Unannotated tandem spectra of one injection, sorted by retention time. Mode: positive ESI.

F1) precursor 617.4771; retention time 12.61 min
74.0970 -- 999
217.8875 -- 150
217.9137 -- 102
57.0706 -- 81
303.3230 -- 80
149.0153 -- 52
246.0428 -- 51
351.8636 -- 50
310.2916 -- 49
278.9750 -- 45
259.9925 -- 43
50.0632 -- 43
313.2805 -- 43

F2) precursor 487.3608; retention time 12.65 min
487.3617 -- 999
74.0971 -- 217
217.2213 -- 217
303.3289 -- 77
295.8952 -- 44
442.9920 -- 40

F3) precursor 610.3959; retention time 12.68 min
457.3495 -- 999
74.0970 -- 165
283.2649 -- 74
303.3095 -- 64
134.8829 -- 57
64.9783 -- 55
306.0501 -- 52
218.1867 -- 52
61.9283 -- 50
159.9190 -- 47

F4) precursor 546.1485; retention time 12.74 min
371.1625 -- 999
129.9878 -- 57
412.1896 -- 54
62.9824 -- 36
303.3315 -- 31
205.1826 -- 24
74.0970 -- 22

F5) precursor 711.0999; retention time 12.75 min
371.1625 -- 999
439.1497 -- 207
90.9769 -- 68
412.1915 -- 59
303.3378 -- 47
653.1519 -- 32
266.0221 -- 23
125.1018 -- 23
290.0658 -- 22
366.8344 -- 22
493.9866 -- 21

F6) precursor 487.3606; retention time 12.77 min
487.3629 -- 999
303.3240 -- 128
74.0971 -- 121
64.9782 -- 38
70.8789 -- 33

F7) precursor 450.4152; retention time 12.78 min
74.0971 -- 999
217.0452 -- 410
57.0705 -- 104
303.3376 -- 86
112.9687 -- 69
306.0263 -- 68
72.0181 -- 67
196.0370 -- 65
258.1851 -- 65
133.8762 -- 63
180.0404 -- 62
98.0285 -- 60

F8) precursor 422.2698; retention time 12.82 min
74.0971 -- 999
349.1820 -- 244
57.0707 -- 95
303.3262 -- 75
258.2975 -- 59
379.6863 -- 57
160.9013 -- 56
374.6656 -- 51
137.1162 -- 51

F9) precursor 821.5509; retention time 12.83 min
349.1801 -- 999
74.0971 -- 470
303.3345 -- 185
390.2092 -- 92
294.8066 -- 61
778.2196 -- 61
97.0194 -- 60
80.9732 -- 55
83.0998 -- 53

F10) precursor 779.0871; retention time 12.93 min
371.1628 -- 999
439.1505 -- 292
90.9770 -- 106
507.1344 -- 66
158.9645 -- 53
74.0970 -- 53
371.2157 -- 51
412.1867 -- 48
735.3494 -- 39
486.7618 -- 39
750.8383 -- 38
271.8351 -- 37
83.8811 -- 31
63.0149 -- 31

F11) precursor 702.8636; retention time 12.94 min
226.9517 -- 999
90.9772 -- 759
158.9641 -- 570
219.8282 -- 78
371.1652 -- 76
219.8073 -- 64
669.4543 -- 64
401.1666 -- 56
122.0916 -- 41

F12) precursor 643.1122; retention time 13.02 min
371.1628 -- 999
216.8528 -- 156
439.1498 -- 111
90.9772 -- 96
158.9645 -- 52
412.1891 -- 41
371.2167 -- 35
303.3352 -- 32
226.9492 -- 25
139.0213 -- 22

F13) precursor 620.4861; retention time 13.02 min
620.4907 -- 999
362.2673 -- 292
348.2509 -- 105
74.0970 -- 100
228.9776 -- 66
124.9249 -- 63
334.2365 -- 59
302.7211 -- 58
183.9007 -- 55

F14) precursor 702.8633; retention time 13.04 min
226.9514 -- 999
90.9772 -- 742
158.9642 -- 646
371.1665 -- 56
380.9764 -- 51
133.8523 -- 46
189.8423 -- 43
692.1395 -- 43
119.9145 -- 39

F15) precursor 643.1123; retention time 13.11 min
371.1627 -- 999
439.1488 -- 121
90.9771 -- 113
412.1910 -- 52
371.2171 -- 39
303.3376 -- 35
74.0970 -- 33
158.9646 -- 29
54.0386 -- 21
565.2804 -- 20

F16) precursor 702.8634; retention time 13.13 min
226.9516 -- 999
90.9772 -- 706
158.9641 -- 591
217.1376 -- 112
217.1646 -- 102
362.9244 -- 47
303.3434 -- 47
371.1629 -- 36
474.3137 -- 35
74.0970 -- 34
538.5414 -- 34
554.5244 -- 32
447.4194 -- 32
488.8627 -- 30
465.9405 -- 29
128.9912 -- 27

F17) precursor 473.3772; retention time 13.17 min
74.0970 -- 999
57.0705 -- 47
303.3367 -- 44
313.2802 -- 23

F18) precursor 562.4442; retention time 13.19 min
562.4468 -- 999
334.2360 -- 119
218.2794 -- 112
218.2538 -- 60
365.1349 -- 37
488.1104 -- 33
64.9515 -- 32
175.8593 -- 31
58.0815 -- 31
173.1858 -- 30

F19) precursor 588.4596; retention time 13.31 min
588.4592 -- 999
348.2503 -- 202
303.3192 -- 121
303.1284 -- 59
308.0374 -- 53

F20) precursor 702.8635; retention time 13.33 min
226.9515 -- 999
90.9772 -- 769
158.9643 -- 710
74.0967 -- 45
362.9227 -- 37
399.6694 -- 32
100.1295 -- 32
83.0970 -- 30

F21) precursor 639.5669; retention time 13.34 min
74.0970 -- 999
57.0706 -- 105
90.0555 -- 103
326.2688 -- 28

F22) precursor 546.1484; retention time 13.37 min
371.1625 -- 999
217.2335 -- 200
129.9876 -- 66
303.3121 -- 53
74.0974 -- 50
173.0888 -- 33
204.8609 -- 31
62.9823 -- 30
167.0074 -- 29
57.9566 -- 26
74.0522 -- 25
91.1002 -- 25

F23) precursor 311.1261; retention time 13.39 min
142.9386 -- 999
311.1260 -- 454
303.3143 -- 45
183.9653 -- 38
150.0826 -- 35
191.2375 -- 34
274.3124 -- 33
190.1839 -- 31
55.9617 -- 31
92.1293 -- 30
66.0824 -- 29

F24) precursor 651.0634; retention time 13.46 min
311.1261 -- 999
379.1137 -- 293
90.9770 -- 200
142.9386 -- 195
74.0971 -- 91
158.9641 -- 67
352.1537 -- 41
447.0989 -- 39
226.9520 -- 32
312.1277 -- 30

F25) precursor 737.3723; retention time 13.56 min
737.3729 -- 999
617.4203 -- 229
311.1258 -- 106
74.0970 -- 93
313.1285 -- 65
142.9387 -- 55
81.9282 -- 45
312.1309 -- 30
352.7033 -- 24
110.0289 -- 20
459.4818 -- 20
129.8506 -- 20

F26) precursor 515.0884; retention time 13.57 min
311.1261 -- 999
142.9386 -- 301
90.9772 -- 127
379.1143 -- 84
352.1525 -- 41
158.9645 -- 24
303.3437 -- 21

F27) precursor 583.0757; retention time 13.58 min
311.1261 -- 999
90.9771 -- 262
142.9386 -- 239
379.1146 -- 104
158.9635 -- 70
303.3147 -- 39
352.1520 -- 35

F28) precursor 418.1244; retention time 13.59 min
311.1263 -- 999
142.9386 -- 555
129.9876 -- 246
62.9824 -- 183
352.1524 -- 55
303.3336 -- 54
74.0968 -- 48
296.8314 -- 32
136.0110 -- 31

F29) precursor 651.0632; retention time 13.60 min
311.1263 -- 999
379.1122 -- 268
90.9771 -- 194
142.9383 -- 176
218.2727 -- 119
158.9647 -- 89
74.0971 -- 76
447.1018 -- 71
218.2473 -- 52
303.3282 -- 42
352.1547 -- 42
226.9531 -- 39
405.4854 -- 33
267.8250 -- 32
640.6910 -- 28
532.5894 -- 25

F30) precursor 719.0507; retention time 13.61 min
311.1262 -- 999
379.1155 -- 297
90.9772 -- 250
217.0614 -- 248
371.1633 -- 169
142.9386 -- 148
158.9639 -- 130
217.0360 -- 127
303.3340 -- 106
445.2323 -- 64
62.9793 -- 63
484.9767 -- 53
75.9680 -- 52
60.9057 -- 52

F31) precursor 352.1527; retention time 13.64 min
311.1265 -- 999
142.9388 -- 770
303.3232 -- 111
74.0973 -- 54

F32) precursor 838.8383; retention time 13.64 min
226.9516 -- 999
158.9639 -- 454
90.9772 -- 407
362.9256 -- 169
294.9398 -- 52
74.0969 -- 48
559.6552 -- 44
504.7042 -- 41
173.9768 -- 39
89.9192 -- 38

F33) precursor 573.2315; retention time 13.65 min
573.2307 -- 999
270.9857 -- 177
216.7840 -- 157
303.3383 -- 44
198.9640 -- 29
303.3025 -- 23
89.9084 -- 23

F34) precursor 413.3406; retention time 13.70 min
74.0971 -- 999
413.3346 -- 381
216.9946 -- 151
372.1661 -- 119
57.0706 -- 78
217.0200 -- 69
303.3426 -- 55
303.3090 -- 52
226.8092 -- 43
261.7449 -- 42
341.9092 -- 36
346.9810 -- 34

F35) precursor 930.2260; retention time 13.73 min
930.2267 -- 999
217.0484 -- 401
303.3420 -- 107
303.3076 -- 68
314.1013 -- 65
727.7922 -- 61
849.4629 -- 60
73.0078 -- 59
838.1821 -- 58
170.9805 -- 57
89.1161 -- 54

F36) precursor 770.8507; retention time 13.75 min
226.9516 -- 999
90.9771 -- 632
158.9642 -- 533
362.9249 -- 118
70.0165 -- 30
750.2630 -- 30
74.0974 -- 30
174.0633 -- 29
194.8658 -- 29
127.0106 -- 27

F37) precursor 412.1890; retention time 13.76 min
371.1626 -- 999
218.0653 -- 147
129.9876 -- 139
218.0401 -- 104
303.3275 -- 64
62.9823 -- 58
147.8456 -- 55
68.0815 -- 53
100.0928 -- 49
122.1515 -- 46
74.0968 -- 44
129.1581 -- 41

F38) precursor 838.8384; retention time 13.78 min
226.9516 -- 999
158.9643 -- 494
90.9772 -- 448
362.9264 -- 185
303.3364 -- 62
467.7436 -- 39
75.9777 -- 36
430.9129 -- 36
200.9809 -- 36

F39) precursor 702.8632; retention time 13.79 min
226.9516 -- 999
90.9772 -- 706
158.9642 -- 645
362.9262 -- 65
129.9871 -- 33
446.0382 -- 30
66.0608 -- 29
142.0004 -- 26

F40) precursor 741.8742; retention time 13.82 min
129.9876 -- 999
265.9627 -- 889
226.9520 -- 738
90.9772 -- 697
158.9644 -- 452
197.9753 -- 264
62.9824 -- 72
556.5944 -- 70
660.0732 -- 65
124.0081 -- 60
93.9384 -- 58
351.6833 -- 56

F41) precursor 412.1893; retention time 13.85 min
371.1630 -- 999
216.7845 -- 345
344.1349 -- 180
303.3307 -- 123
129.9882 -- 101
62.9825 -- 56
57.0464 -- 45

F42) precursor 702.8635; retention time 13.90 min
226.9516 -- 999
90.9772 -- 655
158.9642 -- 585
355.1534 -- 83
303.3347 -- 47
362.9287 -- 43
152.0051 -- 30
79.0247 -- 28
221.1595 -- 26

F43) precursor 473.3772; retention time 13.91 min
74.0971 -- 999
219.0082 -- 173
64.9778 -- 49
270.8569 -- 47

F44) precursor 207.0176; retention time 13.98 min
115.9644 -- 999
133.9747 -- 352
184.0017 -- 128
156.9908 -- 89
116.9722 -- 81
165.9911 -- 30
142.9750 -- 29
207.0177 -- 20

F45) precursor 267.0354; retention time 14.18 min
73.0474 -- 999
91.0578 -- 996
229.0014 -- 373
252.9833 -- 246
267.0352 -- 237
265.0198 -- 228
227.0229 -- 131
251.0050 -- 88
225.0434 -- 67
211.0268 -- 59
247.0118 -- 47
114.0739 -- 45
248.9883 -- 43
240.9446 -- 43
209.0120 -- 32
210.9931 -- 26
109.1015 -- 26
246.1395 -- 24

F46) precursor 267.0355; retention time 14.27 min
73.0474 -- 999
91.0579 -- 888
229.0015 -- 369
252.9837 -- 288
267.0350 -- 234
265.0199 -- 192
227.0222 -- 104
251.0047 -- 82
247.0115 -- 78
211.0273 -- 57
225.0432 -- 49
114.0730 -- 38
250.9677 -- 37
61.0111 -- 27
192.9810 -- 25
248.9880 -- 25
75.0267 -- 23
209.0111 -- 23

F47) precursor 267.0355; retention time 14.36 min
91.0578 -- 999
73.0474 -- 970
229.0013 -- 424
252.9833 -- 267
265.0198 -- 226
267.0356 -- 198
227.0230 -- 125
251.0054 -- 82
225.0430 -- 67
211.0277 -- 62
114.0734 -- 53
247.0115 -- 49
223.1954 -- 47
248.9889 -- 41
240.9467 -- 40
113.1039 -- 22

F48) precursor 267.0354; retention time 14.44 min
73.0474 -- 999
91.0579 -- 962
229.0014 -- 395
252.9838 -- 315
265.0196 -- 244
267.0352 -- 198
251.0043 -- 95
227.0225 -- 92
211.0277 -- 63
225.0426 -- 59
248.9892 -- 57
247.0132 -- 49
250.9713 -- 36
114.0732 -- 31
240.9482 -- 30
61.0111 -- 29
210.9920 -- 27
249.9988 -- 24

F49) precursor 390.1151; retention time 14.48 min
283.0307 -- 999
285.0463 -- 616
285.0139 -- 82
267.0009 -- 75
301.0410 -- 75
303.3393 -- 71
167.0425 -- 47
269.0161 -- 46
202.0921 -- 44
163.8186 -- 43
211.8120 -- 39

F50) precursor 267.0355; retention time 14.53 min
73.0474 -- 999
91.0579 -- 885
229.0014 -- 356
252.9831 -- 268
267.0357 -- 237
265.0193 -- 188
227.0226 -- 96
225.0427 -- 66
247.0121 -- 55
251.0053 -- 54
248.9892 -- 51
75.0268 -- 42
211.0270 -- 32
95.0863 -- 26
61.0109 -- 25
118.1450 -- 25

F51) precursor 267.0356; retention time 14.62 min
73.0475 -- 999
91.0579 -- 823
252.9836 -- 261
229.0017 -- 258
267.0349 -- 217
265.0205 -- 165
227.0228 -- 147
219.8767 -- 100
247.0126 -- 95
251.0041 -- 91
203.8805 -- 87
129.9460 -- 72
115.1009 -- 65
250.9724 -- 64

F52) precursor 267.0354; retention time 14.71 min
73.0474 -- 999
91.0579 -- 998
229.0015 -- 421
252.9831 -- 304
267.0352 -- 227
265.0195 -- 213
227.0220 -- 134
251.0044 -- 81
211.0280 -- 61
225.0428 -- 59
248.9899 -- 57
247.0121 -- 55
114.0745 -- 50
210.9905 -- 38
192.9823 -- 28
250.9737 -- 28
240.9469 -- 25
75.0273 -- 25

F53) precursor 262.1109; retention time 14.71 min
239.0950 -- 999
91.0579 -- 507
73.0474 -- 489
221.0853 -- 88

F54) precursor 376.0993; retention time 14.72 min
269.0149 -- 999
285.0101 -- 459
271.0286 -- 305
218.8234 -- 186
218.7976 -- 108
303.3354 -- 83

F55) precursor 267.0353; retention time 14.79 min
73.0474 -- 999
91.0578 -- 934
229.0014 -- 379
252.9833 -- 277
265.0198 -- 239
267.0353 -- 221
227.0221 -- 112
251.0049 -- 92
247.0126 -- 71
225.0431 -- 64
211.0273 -- 58
248.9894 -- 53
114.0737 -- 53
219.9597 -- 47
75.0268 -- 32
250.9724 -- 29
240.9464 -- 28
209.0113 -- 25

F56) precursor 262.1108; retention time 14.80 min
239.0953 -- 999
73.0475 -- 494
91.0579 -- 467
221.0847 -- 107

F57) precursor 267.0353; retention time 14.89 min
73.0474 -- 999
91.0579 -- 927
229.0017 -- 375
252.9834 -- 270
267.0351 -- 236
265.0197 -- 226
227.0227 -- 125
251.0039 -- 84
225.0426 -- 81
247.0128 -- 63
211.0270 -- 54
114.0736 -- 46
248.9881 -- 46
250.9709 -- 33
75.0269 -- 31
219.9529 -- 31
61.0110 -- 27
228.9766 -- 23

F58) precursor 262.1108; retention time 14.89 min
239.0951 -- 999
91.0579 -- 528
73.0474 -- 441
221.0845 -- 111
245.1053 -- 32
62.0754 -- 30

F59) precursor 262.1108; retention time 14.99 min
239.0949 -- 999
91.0578 -- 549
73.0474 -- 487
221.0850 -- 109
219.9550 -- 90
254.9805 -- 32
91.1209 -- 29

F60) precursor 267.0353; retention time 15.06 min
73.0474 -- 999
91.0579 -- 905
229.0013 -- 338
252.9835 -- 256
267.0346 -- 211
265.0195 -- 205
227.0230 -- 88
211.0273 -- 64
225.0431 -- 61
248.9889 -- 61
251.0028 -- 52
247.0125 -- 51
75.0265 -- 35
240.9462 -- 34
114.0734 -- 32
250.9700 -- 30
61.0110 -- 26
192.9817 -- 25

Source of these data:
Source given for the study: environmental samples
Instrument: Q Exactive HF
Preparation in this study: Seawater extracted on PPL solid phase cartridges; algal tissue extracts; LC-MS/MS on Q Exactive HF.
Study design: Non-targeted LC-MS/MS of dissolved organic matter from kelp forest seawater (solid phase extracts) and of algal extracts from two sites. Water was sampled at benthos and mid-water positions along a series of numbered positions.
This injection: material: seawater dissolved organic matter; water position: Benthos; extract: PPL solid phase extraction; setting: kelp forest site 1
Study: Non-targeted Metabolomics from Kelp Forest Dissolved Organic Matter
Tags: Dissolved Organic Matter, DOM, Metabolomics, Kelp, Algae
